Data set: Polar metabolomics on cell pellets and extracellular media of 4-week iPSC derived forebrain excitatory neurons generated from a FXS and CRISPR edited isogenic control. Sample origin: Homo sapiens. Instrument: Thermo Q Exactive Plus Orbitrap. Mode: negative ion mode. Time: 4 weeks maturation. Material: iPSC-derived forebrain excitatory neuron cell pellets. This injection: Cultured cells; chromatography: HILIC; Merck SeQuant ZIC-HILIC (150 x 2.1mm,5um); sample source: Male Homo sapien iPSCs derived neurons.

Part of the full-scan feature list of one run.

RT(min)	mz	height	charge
6.45	265.121	5.5e4	-
6.45	215.056	5.4e4	-
6.45	239.069	5.4e4	-
6.45	234.100	5.3e4	-
6.47	112.039	3.8e5	-
6.47	219.098	1.6e5	-
6.47	140.071	1.3e5	-
6.47	248.080	9.6e4	-
6.47	185.046	9.6e4	-
6.47	117.045	9.5e4	-
6.47	269.099	9.1e4	-
6.47	238.031	6.6e4	-
6.50	87.007	4.0e5	-
6.50	317.100	2.3e5	-
6.50	105.018	2.1e5	-
6.50	265.148	2.1e5	1
6.50	128.009	1.6e5	-
6.50	114.067	1.3e5	-
6.50	152.001	1.0e5	-
6.50	118.050	1.0e5	-
6.50	117.055	9.5e4	-
6.50	168.033	8.8e4	-
6.50	139.975	8.7e4	-
6.50	485.204	6.3e4	-
6.52	208.985	2.6e5	-
6.52	114.094	2.1e5	-
6.52	103.998	1.2e5	-
6.52	77.968	6.5e4	-
6.54	169.097	2.9e5	-
6.54	114.015	2.7e5	-
6.54	114.063	2.3e5	-
6.54	114.062	2.2e5	-
6.54	115.061	1.4e5	-
6.54	136.990	8.9e4	-
6.54	308.013	8.0e4	-
6.54	84.027	6.5e4	-
6.54	279.100	5.8e4	-
6.57	95.979	3.9e5	-
6.57	236.005	2.1e5	-
6.57	339.094	1.4e5	-
